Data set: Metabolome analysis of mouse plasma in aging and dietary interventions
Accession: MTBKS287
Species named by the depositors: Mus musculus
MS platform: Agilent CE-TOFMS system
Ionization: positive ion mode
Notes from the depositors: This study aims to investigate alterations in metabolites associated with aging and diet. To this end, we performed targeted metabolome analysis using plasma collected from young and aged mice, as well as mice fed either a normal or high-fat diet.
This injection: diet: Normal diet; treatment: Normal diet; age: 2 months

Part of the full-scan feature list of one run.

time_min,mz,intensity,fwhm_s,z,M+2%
44.97,68.019,4.4e3,5,-,-
45.00,165.014,2.7e3,50,-,-
45.01,457.346,2.8e3,7,-,-
45.02,67.361,2.6e3,7,-,-
45.04,66.455,5.8e3,7,-,-
45.05,64.018,3.4e3,39,-,-
45.06,107.069,3.9e3,15,-,-
45.06,385.291,2.7e3,49,-,-
45.12,165.063,5.8e3,53,-,-
45.12,67.025,3.3e3,11,-,-
45.12,68.072,2.6e3,7,-,-
45.14,66.898,3.3e3,6,-,-
45.15,66.206,9.3e3,3,-,-
45.17,66.507,5.2e3,5,-,-
45.17,135.028,3.5e3,29,-,-
45.17,64.019,3.1e3,4,-,-
45.17,97.211,2.6e3,7,-,-
45.18,66.983,3.2e3,6,-,-
45.24,153.031,6.9e3,21,-,-
45.24,64.980,2.8e3,4,-,-
45.25,68.017,4.4e3,4,-,-
45.25,67.333,2.6e3,9,-,-
45.27,64.016,3.2e3,9,-,-
45.27,197.229,2.6e3,56,-,-
45.28,66.964,3.5e3,3,-,-
45.29,425.220,6.8e3,26,-,-
45.29,107.073,3.8e3,21,-,-
45.30,66.230,8.9e3,13,-,-
45.30,68.020,4.1e3,9,-,-
45.31,65.996,8.7e3,5,-,-
45.32,116.986,4.4e3,5,-,-
45.32,64.019,2.9e3,5,-,-
45.34,55.037,1.0e4,12,-,-
45.35,65.921,1.0e4,7,-,-
45.35,297.239,3.0e3,10,-,-
45.36,66.371,6.3e3,10,-,-
45.36,67.181,3.3e3,11,-,-
45.36,67.209,3.1e3,7,-,-
45.37,66.761,4.1e3,6,-,-
45.38,116.991,5.7e3,6,-,-
45.38,66.917,3.4e3,7,-,-
45.39,162.995,4.4e3,10,-,-
45.44,97.202,2.6e3,7,-,-
45.45,87.079,2.7e3,35,-,-
45.46,425.213,6.5e3,7,-,-
45.48,68.076,2.6e3,4,-,-
45.50,162.995,4.9e3,99,-,-
45.51,182.033,3.4e3,89,-,-
45.56,66.160,1.3e4,11,-,-
45.56,67.219,2.9e3,6,-,-
45.58,116.996,5.5e3,15,-,-
45.58,68.021,4.3e3,18,-,-
45.58,66.841,3.7e3,14,-,-
45.59,153.031,7.2e3,26,-,-
45.59,162.991,3.9e3,6,-,-
45.59,297.239,2.6e3,7,-,-
45.61,65.977,9.0e3,6,-,-
45.61,66.024,8.7e3,4,-,-
45.62,425.220,6.6e3,5,-,-
45.62,297.245,2.9e3,5,-,-
45.67,64.017,3.4e3,24,-,-
45.69,67.295,2.7e3,4,-,-
45.72,55.037,1.1e4,8,-,-
45.74,66.917,3.5e3,5,-,-
45.75,66.286,7.2e3,6,-,-
45.81,116.997,4.8e3,6,-,-
45.81,297.245,2.9e3,23,-,-
45.82,55.037,9.8e3,3,-,-
45.82,66.230,8.7e3,16,-,-
45.84,66.211,1.0e4,6,-,-
45.85,66.997,3.2e3,7,-,-
45.87,66.024,8.8e3,7,-,-
45.87,67.025,3.2e3,4,-,-
45.88,425.220,6.6e3,10,-,-
45.88,87.081,2.6e3,11,-,-
45.89,425.213,6.8e3,15,-,-
45.89,107.073,3.7e3,27,-,-
45.89,66.955,3.2e3,11,-,-
45.91,153.031,7.6e3,8,-,-
45.92,66.028,8.8e3,7,-,-
45.92,64.020,3.2e3,19,-,-
45.96,129.029,5.4e3,3,-,-
46.01,135.027,3.4e3,55,-,-
46.02,116.996,5.5e3,13,-,-
46.02,66.578,4.9e3,9,-,-
46.04,65.949,9.4e3,9,-,-
46.04,153.031,7.1e3,14,-,-
46.06,413.331,3.5e3,5,-,-
46.07,97.211,2.6e3,3,-,-
46.09,66.352,6.6e3,4,-,-
46.09,66.643,4.4e3,5,-,-
46.11,65.958,9.8e3,5,-,-
46.11,83.149,2.8e3,7,-,-
46.12,165.063,6.1e3,108,-,-
46.12,67.162,3.5e3,12,-,-
46.14,297.239,2.6e3,4,-,-
46.15,68.021,4.0e3,5,-,-
46.17,153.035,6.3e3,15,-,-
46.18,425.220,7.0e3,13,-,-
46.18,116.996,4.9e3,9,-,-
46.18,182.038,3.2e3,3,-,-
46.20,66.305,7.1e3,8,-,-
46.20,66.700,4.1e3,3,-,-
46.20,97.170,4.1e3,6,-,-
46.21,65.818,1.2e4,5,-,-
46.21,65.855,1.1e4,3,-,-
46.21,66.936,3.4e3,5,-,-
46.24,55.037,1.1e4,17,-,-
46.24,67.238,3.0e3,7,-,-
46.25,66.832,3.8e3,5,-,-
46.26,457.353,3.2e3,136,-,-
46.27,385.291,2.8e3,10,-,-
46.29,66.917,3.4e3,5,-,-
46.30,66.710,4.2e3,5,-,-
46.30,107.072,3.9e3,17,-,-
46.31,64.998,2.7e3,6,-,-
46.32,425.213,6.7e3,25,1,-
46.32,267.228,2.6e3,8,-,-
46.34,66.230,8.2e3,6,-,-
46.35,66.804,3.9e3,7,-,-
46.36,377.330,3.3e3,283,-,-
46.37,297.239,2.9e3,12,-,-
46.38,93.053,6.6e3,216,-,-
46.38,97.170,4.1e3,9,-,-
46.39,66.921,3.3e3,5,-,-
46.41,68.998,5.6e3,124,-,-
46.44,135.023,3.2e3,9,-,-
46.45,385.291,2.7e3,38,-,-
46.46,84.962,3.0e3,136,-,-
46.47,182.033,3.4e3,21,-,-
46.47,83.149,2.6e3,16,-,-
46.48,153.035,7.1e3,7,-,-
46.48,66.917,3.5e3,5,-,-
46.49,107.072,3.6e3,7,-,-
46.55,66.024,8.7e3,5,-,-
46.55,66.549,5.0e3,6,-,-
46.55,66.973,3.2e3,5,-,-
46.57,97.172,4.0e3,39,-,-
46.58,425.220,6.4e3,5,-,-
46.58,97.202,2.6e3,19,-,-
46.59,66.860,3.7e3,5,-,-
46.60,66.230,8.6e3,8,-,-
46.60,182.038,2.9e3,5,-,-
46.61,66.578,4.7e3,5,-,-
46.62,107.072,3.5e3,7,-,-
46.65,65.818,1.2e4,6,-,-
46.66,66.296,7.2e3,5,-,-
46.67,66.992,3.2e3,5,-,-
46.68,68.020,4.2e3,4,-,-
46.70,67.332,2.6e3,5,-,-
46.71,55.037,1.1e4,9,-,-
46.71,66.343,6.8e3,5,-,-
46.71,67.304,2.6e3,7,-,-
46.73,66.277,7.3e3,6,-,-
46.75,115.037,2.6e3,239,-,-
46.80,66.559,5.3e3,7,-,-
46.84,65.911,1.0e4,9,-,-
46.85,68.017,4.0e3,6,-,-
46.85,182.033,3.7e3,17,-,-
46.86,66.653,4.3e3,3,-,-
46.86,68.021,4.2e3,13,-,-
46.88,425.213,6.5e3,6,-,-
46.89,67.200,3.4e3,9,-,-
46.90,66.775,3.8e3,7,-,-
46.90,107.069,3.6e3,18,-,-
46.99,66.606,4.5e3,5,-,-
46.99,87.080,2.7e3,55,-,-
47.01,135.027,3.4e3,34,-,-
47.02,153.035,6.5e3,3,-,-
47.03,67.214,3.4e3,6,-,-
47.03,297.239,2.6e3,9,1,-
47.07,165.014,2.7e3,74,-,-
47.09,66.681,4.2e3,7,-,-
47.12,66.182,1.3e4,4,-,-
47.12,425.219,6.9e3,33,-,-
47.12,68.071,2.9e3,4,-,-
47.13,66.160,1.3e4,13,-,-
47.13,116.991,6.0e3,10,-,-
47.16,297.238,2.6e3,9,-,-
47.17,66.394,6.0e3,5,-,-
47.17,68.020,4.1e3,5,-,-
47.17,66.771,3.8e3,5,-,-
47.17,197.229,2.6e3,87,-,-
47.19,135.027,2.9e3,6,-,-
47.20,97.173,3.8e3,3,-,-
47.21,65.850,1.2e4,3,-,-
47.21,125.039,3.2e3,360,-,-
47.21,83.149,2.6e3,11,-,-
47.22,66.917,3.6e3,7,-,-
47.22,66.949,3.5e3,7,-,-
47.22,68.068,2.6e3,10,-,-
47.26,107.069,4.0e3,11,-,-
47.28,153.031,7.2e3,18,-,-
47.28,66.559,4.9e3,10,-,-
47.28,67.162,3.5e3,7,-,-
47.29,66.413,5.8e3,5,-,-
47.30,66.775,3.8e3,7,-,-
47.30,68.019,3.8e3,7,-,-
47.31,67.332,2.8e3,5,-,-
47.34,385.291,2.7e3,23,-,-
